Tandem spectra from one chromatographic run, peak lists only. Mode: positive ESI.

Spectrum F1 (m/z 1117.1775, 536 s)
116.0522 : 10; 117.0591 : 7; 128.1441 : 7; 172.1150 : 34; 236.2444 : 8; 265.9586 : 12; 285.0772 : 7; 288.0356 : 11; 368.8728 : 7; 379.9183 : 11; 471.1028 : 100; 472.1061 : 36; 473.1025 : 68; 474.1035 : 21; 475.1077 : 7; 476.0983 : 8; 643.1208 : 8; 736.8748 : 7

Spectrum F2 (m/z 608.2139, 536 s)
129.9872 : 46; 283.2570 : 31; 299.0256 : 30; 301.0256 : 45; 315.0545 : 56; 316.0541 : 27; 317.0545 : 64; 318.0561 : 33; 334.0691 : 64; 335.0701 : 100; 336.0662 : 27; 371.1691 : 24; 564.2693 : 52; 565.2698 : 89; 598.8025 : 24; 605.4121 : 33; 606.3997 : 37; 606.5328 : 24

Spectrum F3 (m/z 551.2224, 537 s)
99.1169 : 46; 156.0780 : 43; 156.9495 : 40; 157.0842 : 38; 183.0081 : 43; 215.0734 : 44; 220.1998 : 38; 296.3115 : 46; 328.1779 : 42; 369.1984 : 100; 413.2659 : 47; 449.2407 : 39; 497.7245 : 41; 536.7533 : 50; 539.4310 : 40; 548.3660 : 38; 549.4030 : 38; 549.7184 : 38

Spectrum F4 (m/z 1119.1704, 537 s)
100.9122 : 8; 116.0525 : 13; 158.9656 : 7; 172.1140 : 37; 173.1184 : 12; 174.1087 : 13; 226.9525 : 8; 286.0316 : 14; 295.9724 : 6; 331.1136 : 9; 471.1018 : 100; 472.1055 : 13; 473.1009 : 57; 474.1103 : 24; 475.0910 : 9; 476.1168 : 10; 770.8521 : 6; 1116.7827 : 8

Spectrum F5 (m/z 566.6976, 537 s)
122.1000 : 33; 123.0983 : 23; 140.1483 : 26; 156.9442 : 25; 158.9627 : 65; 226.9491 : 100; 255.0565 : 24; 291.8778 : 24; 293.8636 : 23; 298.3556 : 22; 400.1972 : 22; 457.3297 : 26; 495.2766 : 22; 512.3048 : 26; 515.3455 : 22; 522.2314 : 24; 563.3815 : 64; 564.3705 : 78

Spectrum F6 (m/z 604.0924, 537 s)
131.0371 : 17; 219.0921 : 22; 227.1289 : 18; 230.1926 : 22; 299.0262 : 53; 300.0452 : 18; 315.0522 : 59; 320.0410 : 23; 333.0670 : 100; 334.0691 : 20; 335.0683 : 19; 336.0630 : 20; 521.2213 : 22; 563.2640 : 92; 564.2766 : 22; 565.2693 : 54; 566.2814 : 17; 601.4545 : 37

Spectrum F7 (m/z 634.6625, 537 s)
96.0870 : 31; 129.9889 : 29; 158.9632 : 100; 159.9659 : 37; 161.0855 : 31; 226.9526 : 99; 243.9379 : 45; 283.2656 : 38; 310.2979 : 34; 326.3166 : 32; 418.2458 : 30; 464.8942 : 32; 530.3558 : 30; 564.3771 : 35; 598.9030 : 35; 631.4196 : 45; 631.4552 : 34; 632.9395 : 30

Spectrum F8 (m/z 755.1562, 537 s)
655.3117 : 4; 656.3123 : 4; 694.3473 : 8; 695.3480 : 18; 696.3469 : 14; 710.3809 : 40; 711.3779 : 100; 712.3796 : 57; 713.3822 : 18; 714.3860 : 3

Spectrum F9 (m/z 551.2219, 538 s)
129.9890 : 84; 252.7322 : 74; 295.3157 : 82; 298.3472 : 70; 311.3038 : 86; 313.1924 : 100; 384.3209 : 82; 403.4531 : 68; 431.3224 : 75; 464.8861 : 95; 482.2560 : 91; 500.0233 : 84; 504.2378 : 72; 509.3051 : 65; 522.6050 : 70; 534.0001 : 67; 548.3682 : 68; 549.4745 : 67

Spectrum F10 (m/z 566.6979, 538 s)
120.9855 : 20; 123.1028 : 18; 158.9652 : 57; 178.9867 : 24; 226.9510 : 100; 227.0931 : 16; 310.8931 : 15; 311.2932 : 16; 371.1657 : 18; 458.4716 : 14; 465.2252 : 15; 517.3632 : 18; 533.3517 : 18; 540.6480 : 16; 563.2686 : 14; 563.3688 : 43; 563.5568 : 17; 564.3824 : 26

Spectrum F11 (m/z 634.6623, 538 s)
132.8478 : 22; 156.9871 : 23; 158.9631 : 100; 176.9502 : 21; 192.1722 : 26; 226.9532 : 85; 240.9621 : 27; 241.9528 : 25; 252.9728 : 21; 312.2597 : 25; 371.1618 : 21; 475.3723 : 24; 556.1071 : 30; 565.3915 : 22; 597.3729 : 23; 598.4062 : 29; 631.4489 : 47; 632.4326 : 34

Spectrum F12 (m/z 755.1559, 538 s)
655.3179 : 5; 694.3488 : 7; 695.3456 : 17; 696.3481 : 13; 697.3471 : 4; 709.3795 : 4; 710.3814 : 35; 711.3785 : 100; 712.3810 : 52; 713.3807 : 14

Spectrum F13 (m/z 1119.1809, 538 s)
116.0538 : 8; 117.0540 : 4; 128.1471 : 7; 129.1532 : 4; 172.1142 : 40; 174.1130 : 4; 226.9502 : 11; 268.0306 : 5; 286.0366 : 12; 288.0336 : 5; 420.8955 : 6; 471.1049 : 100; 472.1062 : 25; 473.0998 : 47; 474.1046 : 7; 475.1014 : 4; 537.3716 : 5; 608.4202 : 4

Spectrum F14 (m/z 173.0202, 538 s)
115.0537 : 41; 116.0629 : 29; 118.9321 : 35; 131.0759 : 37; 133.0819 : 26; 134.0940 : 33; 142.0634 : 39; 144.0655 : 33; 145.0777 : 34; 146.0863 : 36; 156.0558 : 39; 158.0962 : 31; 159.0918 : 100; 160.0991 : 75; 170.0922 : 42; 171.0982 : 41

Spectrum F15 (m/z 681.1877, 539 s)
135.0013 : 25; 147.1193 : 45; 261.0353 : 23; 263.0715 : 23; 269.0109 : 44; 270.9727 : 22; 271.0065 : 26; 289.1068 : 22; 311.2947 : 29; 325.0731 : 67; 327.0633 : 30; 382.1403 : 26; 424.2299 : 25; 438.1965 : 30; 495.2637 : 28; 656.7537 : 25; 678.4711 : 22; 679.4628 : 100

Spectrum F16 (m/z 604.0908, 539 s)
107.9692 : 30; 188.0069 : 28; 191.1464 : 28; 282.2813 : 26; 300.0318 : 29; 301.0297 : 38; 302.0193 : 26; 315.0539 : 100; 317.0547 : 46; 329.2621 : 34; 333.0696 : 67; 335.0623 : 39; 439.1490 : 27; 536.3482 : 27; 563.2665 : 61; 565.2474 : 38; 601.4720 : 47; 602.5741 : 28

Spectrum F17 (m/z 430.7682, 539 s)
129.9897 : 19; 156.9879 : 23; 158.9655 : 28; 159.9669 : 29; 185.1831 : 30; 225.9560 : 26; 268.2338 : 25; 284.2658 : 27; 297.2699 : 28; 300.1525 : 19; 301.9516 : 14; 309.2825 : 17; 311.2982 : 100; 312.2956 : 21; 428.2300 : 23; 428.2712 : 21; 428.3124 : 26; 429.2662 : 24

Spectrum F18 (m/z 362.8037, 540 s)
101.0688 : 34; 115.9113 : 49; 137.0470 : 42; 153.1391 : 40; 158.9647 : 87; 226.9563 : 100; 232.1337 : 38; 268.2957 : 21; 291.1898 : 34; 307.0674 : 30; 325.0327 : 15; 335.1427 : 19

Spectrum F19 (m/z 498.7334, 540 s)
108.9813 : 23; 137.1006 : 34; 158.9632 : 100; 173.1226 : 29; 175.0290 : 22; 189.0846 : 23; 217.1110 : 21; 226.9558 : 56; 230.9314 : 42; 249.1394 : 31; 272.0611 : 21; 361.2311 : 27; 371.1714 : 25; 426.3787 : 23; 452.0573 : 20; 496.3231 : 26; 496.3521 : 32; 496.8380 : 22

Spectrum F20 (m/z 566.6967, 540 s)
158.9623 : 98; 161.0208 : 46; 187.0321 : 41; 226.9498 : 100; 227.9439 : 36; 258.2785 : 47; 282.2827 : 28; 310.3159 : 49; 345.1930 : 35; 369.1993 : 45; 381.1534 : 38; 429.2792 : 33; 463.7735 : 41; 520.5713 : 32; 562.0582 : 33; 563.3792 : 53; 564.3770 : 67; 564.4814 : 35

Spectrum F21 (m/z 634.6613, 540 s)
129.9874 : 19; 158.9651 : 68; 175.0369 : 16; 175.9544 : 18; 209.1558 : 18; 226.9505 : 100; 311.2983 : 19; 325.9915 : 15; 362.9209 : 15; 372.1537 : 17; 474.3165 : 18; 475.3206 : 17; 532.3943 : 16; 545.4279 : 19; 565.1246 : 17; 598.4052 : 16; 600.3762 : 16; 621.5140 : 18

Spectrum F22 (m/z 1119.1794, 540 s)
116.0537 : 11; 128.1400 : 10; 172.1145 : 60; 173.1193 : 9; 223.2536 : 7; 226.9556 : 13; 243.9429 : 7; 268.0263 : 15; 270.0209 : 7; 286.0351 : 9; 470.6566 : 7; 471.1034 : 99; 472.1100 : 22; 473.1019 : 100; 474.1053 : 30; 475.1017 : 18; 537.4188 : 8; 608.4257 : 7

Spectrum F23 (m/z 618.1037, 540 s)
111.1318 : 19; 158.9706 : 34; 172.8242 : 21; 226.9503 : 20; 237.1049 : 23; 271.0791 : 24; 299.0286 : 38; 301.0261 : 30; 315.0581 : 100; 316.0609 : 36; 317.0574 : 56; 333.0708 : 100; 334.0740 : 33; 335.0668 : 43; 521.2241 : 90; 522.2386 : 37; 523.2245 : 25; 584.9012 : 20

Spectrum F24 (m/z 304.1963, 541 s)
122.0920 : 21; 184.9151 : 3; 206.0787 : 20; 212.2398 : 100; 212.9376 : 14; 212.9928 : 10; 213.2411 : 20; 232.0942 : 23; 248.1194 : 20; 268.2924 : 29; 274.1002 : 21; 274.1364 : 21

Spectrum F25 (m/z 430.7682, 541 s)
158.9646 : 46; 162.0427 : 7; 226.9471 : 15; 240.1680 : 15; 306.7814 : 11; 309.2930 : 21; 310.0249 : 13; 311.2957 : 100; 311.7655 : 10; 312.2050 : 5; 312.2888 : 19; 313.2977 : 13; 314.0860 : 18; 428.3659 : 13

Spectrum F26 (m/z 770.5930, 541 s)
108.0787 : 19; 158.9632 : 100; 162.9942 : 16; 196.0747 : 19; 226.9518 : 74; 255.0104 : 16; 270.9821 : 17; 298.1181 : 19; 311.1087 : 16; 317.8676 : 16; 358.1321 : 15; 360.9548 : 19; 362.9242 : 30; 373.1794 : 16; 401.2315 : 18; 430.8997 : 31; 472.8222 : 15; 618.0753 : 16

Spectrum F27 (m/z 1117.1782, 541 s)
107.9718 : 6; 116.0533 : 23; 128.1437 : 11; 172.1151 : 45; 173.1233 : 7; 174.1165 : 11; 226.9499 : 15; 268.0233 : 11; 269.2779 : 6; 270.0259 : 8; 286.0316 : 17; 341.2734 : 8; 471.1043 : 100; 472.1088 : 34; 472.7140 : 7; 473.1053 : 67; 474.1093 : 20; 606.9335 : 6

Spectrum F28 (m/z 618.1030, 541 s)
146.8819 : 13; 156.9480 : 11; 175.1077 : 11; 181.0491 : 11; 191.1511 : 12; 279.7271 : 11; 315.0570 : 69; 316.0577 : 23; 317.0570 : 53; 333.0678 : 100; 334.0686 : 27; 335.0675 : 29; 343.0597 : 12; 444.3760 : 13; 465.3306 : 11; 521.2275 : 42; 522.2278 : 25; 523.2200 : 15

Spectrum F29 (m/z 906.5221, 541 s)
107.9697 : 12; 146.9061 : 13; 158.9139 : 12; 158.9634 : 32; 159.9744 : 14; 226.9523 : 100; 267.9666 : 12; 269.9609 : 12; 294.9554 : 11; 320.1747 : 11; 362.9288 : 29; 363.9332 : 15; 430.9086 : 23; 431.8978 : 12; 498.8960 : 12; 570.8830 : 12; 678.3536 : 11; 904.6269 : 15

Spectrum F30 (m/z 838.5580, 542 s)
132.9930 : 13; 135.0020 : 11; 158.9646 : 65; 175.1253 : 20; 179.9821 : 11; 226.8724 : 14; 226.9532 : 100; 230.9283 : 11; 266.8665 : 12; 294.9364 : 22; 362.9277 : 37; 429.8790 : 11; 430.9140 : 33; 493.9207 : 12; 498.8944 : 13; 505.3717 : 15; 525.8384 : 11; 699.3889 : 12

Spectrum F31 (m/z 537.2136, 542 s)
141.9949 : 39; 158.9672 : 41; 158.9764 : 53; 169.0842 : 51; 211.1256 : 41; 216.9285 : 52; 226.9375 : 41; 319.7713 : 40; 369.1895 : 100; 370.2083 : 41; 401.2660 : 62; 425.2274 : 48; 449.2503 : 39; 451.3451 : 45; 477.3147 : 65; 492.3810 : 38; 534.3873 : 55; 535.3782 : 52

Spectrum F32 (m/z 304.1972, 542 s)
149.0312 : 28; 173.0539 : 22; 174.8573 : 18; 212.2361 : 100; 234.0928 : 23; 248.1280 : 38; 262.1462 : 21; 272.1357 : 28; 274.1256 : 31; 277.1225 : 12; 277.1755 : 36; 288.1233 : 12

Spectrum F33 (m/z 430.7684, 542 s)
158.9633 : 88; 161.0127 : 19; 173.0461 : 18; 226.9466 : 15; 227.9400 : 14; 264.0186 : 23; 309.2464 : 10; 309.2779 : 19; 311.2937 : 100; 312.0808 : 9; 312.2567 : 7; 312.2996 : 42; 313.1436 : 8; 313.3056 : 22; 340.1811 : 11; 341.2207 : 25; 428.2821 : 16; 428.3768 : 19

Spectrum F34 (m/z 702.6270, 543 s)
131.0873 : 8; 147.1179 : 8; 158.9642 : 23; 161.0177 : 8; 224.1935 : 13; 226.9492 : 100; 294.9284 : 14; 359.9713 : 8; 362.9222 : 13; 371.1893 : 11; 425.1247 : 9; 591.3572 : 8; 601.8673 : 9; 669.9517 : 10; 670.3889 : 9; 670.9435 : 9; 672.4497 : 12; 699.4903 : 16

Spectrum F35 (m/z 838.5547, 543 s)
156.9850 : 10; 158.9633 : 42; 162.9352 : 9; 175.1258 : 10; 226.9503 : 100; 231.9722 : 8; 243.0938 : 11; 294.9350 : 18; 297.0870 : 7; 303.2177 : 10; 327.2169 : 7; 336.9219 : 7; 362.9273 : 36; 363.9509 : 8; 364.9187 : 8; 372.1677 : 7; 430.9181 : 15; 472.9072 : 9

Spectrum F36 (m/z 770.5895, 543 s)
158.9647 : 14; 159.9638 : 9; 176.9770 : 10; 182.0729 : 9; 202.9841 : 12; 226.9529 : 100; 227.9467 : 16; 228.9491 : 11; 294.9427 : 16; 295.0186 : 10; 362.9219 : 18; 397.1305 : 9; 417.0163 : 12; 422.8871 : 9; 430.9013 : 13; 431.0710 : 10; 473.0739 : 12; 500.9324 : 9

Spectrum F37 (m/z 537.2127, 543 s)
128.0131 : 65; 129.9845 : 65; 171.0614 : 84; 181.1630 : 66; 196.9886 : 77; 243.2016 : 71; 292.2008 : 100; 295.8421 : 69; 299.3547 : 82; 366.9021 : 68; 369.1318 : 66; 370.2147 : 66; 418.5136 : 66; 427.4326 : 66; 478.2137 : 73; 532.1611 : 84; 534.3350 : 95; 535.3728 : 73

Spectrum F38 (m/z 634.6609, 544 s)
108.8642 : 15; 156.9544 : 14; 158.9640 : 91; 159.9648 : 15; 204.0936 : 12; 226.9489 : 100; 276.0889 : 11; 283.2495 : 11; 355.3368 : 12; 362.9247 : 12; 408.2277 : 14; 418.2409 : 12; 425.1397 : 12; 516.3126 : 19; 598.3842 : 15; 616.4443 : 13; 631.4907 : 17; 632.3734 : 12

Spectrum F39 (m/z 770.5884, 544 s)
135.1700 : 10; 158.9662 : 27; 158.9881 : 11; 224.9414 : 14; 226.9500 : 100; 227.1347 : 11; 278.0036 : 12; 294.9349 : 15; 294.9733 : 11; 295.0933 : 10; 342.9940 : 12; 359.1436 : 10; 362.9268 : 26; 430.9120 : 22; 468.1912 : 10; 565.1965 : 12; 664.4512 : 11; 693.3235 : 10

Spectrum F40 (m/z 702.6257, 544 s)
148.0004 : 9; 148.1137 : 10; 158.8752 : 11; 158.9643 : 38; 226.9516 : 100; 227.9511 : 22; 260.9416 : 12; 264.9240 : 9; 269.1259 : 10; 284.3041 : 12; 301.9046 : 10; 306.2811 : 12; 340.3709 : 11; 362.9214 : 11; 430.9056 : 12; 653.3550 : 10; 670.4723 : 11; 670.9001 : 10

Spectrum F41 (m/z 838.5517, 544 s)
129.9911 : 9; 158.9640 : 28; 173.0874 : 8; 226.9495 : 100; 228.9594 : 8; 294.9352 : 14; 297.0038 : 9; 298.9070 : 9; 299.9608 : 9; 357.1512 : 9; 362.9267 : 40; 430.9063 : 10; 537.3941 : 8; 565.7739 : 9; 592.9147 : 9; 685.4224 : 9; 804.4983 : 9; 835.6502 : 8

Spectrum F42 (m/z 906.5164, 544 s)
137.8604 : 13; 158.9656 : 36; 205.9831 : 11; 226.9516 : 100; 228.9500 : 16; 265.9673 : 15; 336.9135 : 11; 342.0179 : 11; 362.9246 : 32; 420.8907 : 13; 430.9100 : 10; 431.9236 : 15; 446.8770 : 11; 498.8971 : 20; 537.9617 : 16; 566.8875 : 11; 634.8884 : 11; 903.6206 : 10

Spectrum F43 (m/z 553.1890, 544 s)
158.9580 : 36; 184.8787 : 35; 197.1618 : 58; 252.8774 : 41; 286.2707 : 38; 296.3284 : 45; 298.3554 : 49; 325.2351 : 50; 348.0846 : 34; 369.2026 : 43; 465.2588 : 35; 515.4717 : 42; 550.6241 : 100; 551.0862 : 37; 551.2997 : 78; 551.3540 : 42; 551.4091 : 66; 551.6245 : 92

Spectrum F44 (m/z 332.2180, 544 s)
119.0839 : 31; 237.9354 : 29; 240.2632 : 100; 241.2749 : 64; 241.7389 : 8; 288.1629 : 40; 315.1779 : 27; 319.2082 : 37

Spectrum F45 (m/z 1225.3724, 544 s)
226.9475 : 4; 240.9573 : 10; 242.9564 : 6; 409.1453 : 17; 411.1418 : 15; 413.1443 : 4; 430.9134 : 3; 575.3047 : 4; 577.3323 : 100; 578.3351 : 43; 579.3323 : 54; 580.3283 : 28; 581.3298 : 12; 709.3732 : 32; 710.3795 : 12; 711.3648 : 18; 712.3731 : 7; 750.4165 : 4

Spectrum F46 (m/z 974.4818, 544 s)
158.9624 : 16; 226.9509 : 100; 294.9381 : 17; 296.9420 : 9; 301.8355 : 8; 358.1373 : 8; 362.9215 : 32; 370.2186 : 10; 430.1444 : 10; 430.9083 : 27; 431.9140 : 8; 493.1171 : 8; 498.8923 : 8; 510.8505 : 10; 537.3966 : 11; 565.1398 : 12; 947.6622 : 8; 971.7260 : 8

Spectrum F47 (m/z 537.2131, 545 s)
102.0892 : 68; 128.9592 : 58; 129.9892 : 76; 158.9597 : 95; 159.9659 : 70; 200.9471 : 60; 283.2985 : 59; 302.0813 : 55; 318.7144 : 62; 319.9556 : 69; 369.2056 : 100; 432.0415 : 64; 472.7589 : 81; 489.3372 : 60; 502.7636 : 63; 508.2901 : 81; 521.6541 : 56; 528.5040 : 56

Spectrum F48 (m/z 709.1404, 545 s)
135.0012 : 53; 158.9609 : 82; 226.9508 : 94; 242.9288 : 51; 283.2784 : 69; 299.0070 : 46; 316.0622 : 45; 400.8904 : 49; 439.1430 : 51; 441.2982 : 100; 477.2223 : 53; 487.1751 : 49; 642.4688 : 45; 656.3298 : 45; 693.3575 : 70; 705.4741 : 57; 705.5146 : 54; 707.1434 : 53

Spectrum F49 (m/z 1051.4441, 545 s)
537.3912 : 100; 538.3932 : 35; 539.3960 : 11; 540.3963 : 4

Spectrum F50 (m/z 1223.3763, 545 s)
226.9521 : 8; 240.9574 : 6; 242.9573 : 8; 409.1445 : 15; 410.1473 : 6; 411.1444 : 16; 412.1416 : 4; 577.3321 : 100; 578.3336 : 50; 579.3318 : 49; 580.3312 : 16; 582.3352 : 3; 620.3658 : 4; 693.3433 : 5; 709.3733 : 32; 710.3854 : 14; 711.3754 : 16; 712.3826 : 8

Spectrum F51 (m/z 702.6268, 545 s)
124.9268 : 8; 135.0058 : 7; 158.9619 : 42; 189.1683 : 6; 226.8980 : 7; 226.9492 : 100; 227.9485 : 6; 236.1400 : 7; 277.1682 : 7; 278.0769 : 6; 311.3000 : 8; 312.2981 : 10; 357.1477 : 8; 362.9228 : 22; 365.1128 : 10; 537.4038 : 7; 554.3995 : 6; 565.1202 : 8

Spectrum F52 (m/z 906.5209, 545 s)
158.9637 : 30; 159.1539 : 16; 183.8330 : 13; 226.9504 : 100; 294.9380 : 21; 362.9209 : 36; 363.0280 : 12; 364.7288 : 13; 430.9100 : 49; 487.2614 : 12; 498.9024 : 12; 525.0005 : 14; 537.3750 : 28; 538.4127 : 17; 566.8805 : 13; 609.3055 : 12; 709.4158 : 21; 793.5007 : 13

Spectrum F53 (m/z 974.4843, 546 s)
158.9618 : 21; 226.9505 : 100; 252.9726 : 12; 294.9317 : 19; 303.1788 : 13; 362.9268 : 30; 363.9232 : 15; 364.9438 : 12; 371.1807 : 12; 390.1993 : 13; 430.9140 : 34; 498.8949 : 18; 526.8262 : 12; 537.3773 : 14; 537.4433 : 12; 565.1166 : 13; 702.8609 : 19; 913.7175 : 14

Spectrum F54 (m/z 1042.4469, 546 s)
97.8961 : 24; 120.8607 : 29; 155.0752 : 25; 177.0004 : 28; 196.1461 : 22; 225.9547 : 20; 226.9494 : 100; 241.0155 : 27; 294.9370 : 52; 362.9202 : 94; 388.8441 : 22; 430.9139 : 76; 465.2158 : 24; 469.9244 : 29; 533.2732 : 20; 604.9948 : 20; 626.2379 : 21; 909.5652 : 24

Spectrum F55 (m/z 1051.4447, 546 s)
537.3937 : 100; 538.3978 : 39; 539.3955 : 15

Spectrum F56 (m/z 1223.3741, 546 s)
240.9578 : 12; 409.1465 : 21; 410.1476 : 4; 411.1460 : 10; 577.3329 : 100; 578.3357 : 36; 579.3312 : 55; 580.3376 : 15; 581.3291 : 5; 709.3783 : 25; 710.3871 : 10; 711.3859 : 16; 712.3835 : 6; 713.3782 : 3

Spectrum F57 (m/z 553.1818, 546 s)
184.0928 : 39; 197.1431 : 35; 219.1210 : 35; 223.0955 : 50; 226.9558 : 54; 294.9506 : 37; 298.3427 : 39; 299.3626 : 39; 314.1802 : 46; 370.2202 : 34; 455.4733 : 45; 476.0160 : 41; 550.1732 : 39; 550.2853 : 33; 550.6212 : 100; 551.3528 : 57; 551.4156 : 68; 551.6304 : 91

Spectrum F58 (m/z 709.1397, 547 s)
158.9812 : 38; 226.9501 : 100; 283.2526 : 38; 294.9438 : 37; 371.1558 : 66; 401.1708 : 63; 407.2207 : 42; 457.7870 : 45; 533.2842 : 49; 537.4053 : 48; 539.4007 : 41; 631.2706 : 39; 642.8948 : 41; 661.4153 : 38; 661.4664 : 46; 670.4700 : 42; 676.3992 : 39; 707.5103 : 38

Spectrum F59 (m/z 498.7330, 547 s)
144.0754 : 22; 158.9606 : 100; 191.0625 : 16; 200.0038 : 13; 200.8604 : 16; 224.0716 : 11; 226.9513 : 19; 227.9553 : 21; 228.9571 : 15; 230.9339 : 14; 255.2228 : 15; 331.1061 : 22; 365.0988 : 22; 400.7882 : 12; 413.1623 : 18; 416.1491 : 9; 444.7904 : 14; 491.7943 : 22

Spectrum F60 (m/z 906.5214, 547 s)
158.9646 : 9; 161.1164 : 8; 162.9404 : 9; 226.9517 : 100; 227.9587 : 9; 239.0952 : 9; 293.6805 : 11; 294.9413 : 18; 320.8652 : 11; 362.9293 : 73; 385.1885 : 10; 402.0881 : 9; 430.9171 : 12; 431.9084 : 9; 498.9000 : 10; 537.3881 : 10; 662.9158 : 9; 837.5704 : 10

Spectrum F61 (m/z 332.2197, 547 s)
108.0811 : 49; 184.9146 : 71; 215.1355 : 55; 240.2721 : 100; 241.2791 : 15; 274.0897 : 56; 317.1718 : 36

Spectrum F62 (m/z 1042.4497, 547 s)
163.0014 : 12; 184.8903 : 11; 216.7734 : 12; 226.9514 : 100; 294.9392 : 16; 352.9188 : 10; 362.9266 : 21; 363.9236 : 12; 409.2032 : 11; 430.9077 : 32; 463.8923 : 10; 498.8788 : 15; 498.9318 : 12; 539.4377 : 11; 566.8976 : 19; 570.8674 : 11; 702.8971 : 12; 1040.7501 : 11

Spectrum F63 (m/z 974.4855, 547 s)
158.9632 : 60; 162.1690 : 23; 168.1127 : 19; 185.9147 : 23; 198.9188 : 19; 226.0901 : 18; 226.9512 : 100; 294.9389 : 29; 316.9945 : 21; 334.3007 : 19; 362.9304 : 61; 388.8455 : 18; 430.9141 : 57; 431.9159 : 32; 498.8977 : 18; 537.3759 : 24; 692.8235 : 18; 703.1082 : 21

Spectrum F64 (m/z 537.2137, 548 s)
99.9671 : 92; 155.0708 : 70; 214.1237 : 62; 230.9237 : 64; 232.9344 : 68; 247.8650 : 72; 257.1692 : 57; 298.9152 : 59; 369.2035 : 100; 370.2101 : 84; 391.3850 : 59; 409.3522 : 59; 425.3673 : 62; 504.8069 : 73; 507.9958 : 70; 513.2622 : 72; 534.0015 : 76; 535.3499 : 58

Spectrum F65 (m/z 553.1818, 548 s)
97.9871 : 34; 140.1583 : 32; 226.9558 : 30; 244.2156 : 27; 256.2504 : 27; 298.3583 : 59; 299.3489 : 30; 322.8254 : 33; 352.8702 : 29; 376.8014 : 29; 435.2136 : 28; 489.3346 : 31; 550.3320 : 33; 550.6230 : 100; 551.3167 : 34; 551.3597 : 52; 551.3948 : 27; 551.6287 : 41

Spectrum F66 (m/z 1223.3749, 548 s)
226.9482 : 3; 240.9588 : 10; 242.9574 : 4; 409.1462 : 17; 411.1459 : 10; 577.3342 : 100; 578.3365 : 41; 579.3318 : 44; 580.3356 : 17; 709.3788 : 25; 710.3787 : 11; 711.3818 : 15; 712.3873 : 6

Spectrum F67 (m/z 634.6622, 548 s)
122.0938 : 12; 158.9647 : 78; 159.9665 : 15; 184.8984 : 14; 217.9324 : 17; 226.9501 : 100; 228.9450 : 13; 283.2642 : 15; 311.3046 : 13; 352.4068 : 12; 362.9294 : 17; 370.8792 : 16; 515.4559 : 12; 569.3245 : 19; 590.2839 : 13; 598.3845 : 25; 632.5013 : 14; 632.8743 : 13

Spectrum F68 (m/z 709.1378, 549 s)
115.0811 : 98; 158.9613 : 85; 226.9563 : 87; 227.9583 : 72; 253.0653 : 83; 264.9251 : 68; 271.0634 : 96; 277.9617 : 67; 369.1946 : 74; 372.1576 : 81; 387.1950 : 76; 430.9147 : 78; 456.8421 : 100; 537.3801 : 74; 553.8721 : 94; 637.3609 : 68; 641.3617 : 87; 707.4507 : 67

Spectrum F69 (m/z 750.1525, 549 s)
387.2094 : 4; 631.4191 : 3; 653.3126 : 4; 654.3175 : 3; 655.3138 : 4; 693.3471 : 20; 694.3495 : 8; 695.3456 : 8; 696.3499 : 3; 709.3790 : 100; 710.3818 : 41; 711.3796 : 55; 712.3793 : 14

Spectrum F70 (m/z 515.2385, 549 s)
104.9977 : 12; 107.9653 : 11; 115.0211 : 12; 119.0150 : 25; 138.9404 : 13; 143.0166 : 100; 143.9107 : 16; 144.0157 : 11; 161.0331 : 13; 173.1824 : 10; 183.0762 : 11; 242.9266 : 13; 243.9420 : 13; 343.1282 : 13; 363.1772 : 12; 403.2544 : 10; 512.8160 : 12; 513.4040 : 27

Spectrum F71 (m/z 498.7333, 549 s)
103.9034 : 37; 128.8663 : 17; 158.9644 : 100; 162.9376 : 31; 204.1088 : 25; 226.9485 : 68; 252.8817 : 23; 292.9511 : 6; 313.9439 : 3; 337.8216 : 21; 374.3253 : 3; 401.2307 : 28; 434.8898 : 26; 447.1295 : 3; 468.4388 : 26; 496.3288 : 20; 496.3732 : 31; 496.9542 : 10

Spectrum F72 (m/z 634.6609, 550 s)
122.1115 : 12; 158.9645 : 67; 226.9510 : 100; 228.9645 : 11; 283.2728 : 13; 347.1882 : 11; 362.8738 : 9; 365.1142 : 9; 378.8364 : 13; 411.8163 : 9; 496.8211 : 11; 538.3890 : 11; 567.1313 : 10; 587.8688 : 11; 598.8885 : 11; 610.8907 : 10; 631.4307 : 11; 632.0961 : 9

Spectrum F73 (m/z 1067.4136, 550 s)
99.0123 : 9; 148.9391 : 7; 313.1762 : 12; 376.0060 : 7; 401.9286 : 6; 456.8380 : 7; 537.2028 : 6; 537.3998 : 11; 538.3952 : 9; 551.4077 : 15; 553.3692 : 100; 554.3684 : 42; 555.3666 : 16; 555.4518 : 10; 556.3597 : 16; 566.8990 : 7; 634.8662 : 7; 915.5869 : 6

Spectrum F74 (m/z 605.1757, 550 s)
129.9962 : 7; 158.9674 : 7; 162.9379 : 6; 226.9472 : 6; 228.9601 : 6; 262.8979 : 8; 308.1418 : 6; 332.7960 : 6; 347.2401 : 6; 363.3859 : 7; 369.2061 : 6; 495.2520 : 6; 537.3942 : 100; 538.3975 : 39; 539.3873 : 10; 539.4332 : 7; 565.1092 : 6; 586.6534 : 6

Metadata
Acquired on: maXis
Study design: Spectral library of NIH Natural Product Library compounds, each acquired as a single pure compound at 10 µM in methanol by LC-MS/MS. There is no biological comparison; the runs serve as reference spectra.
Material: natural product library compound MLS000697724
Run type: standard
Method: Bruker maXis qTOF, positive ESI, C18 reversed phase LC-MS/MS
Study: NIH Natural Products Library
Repository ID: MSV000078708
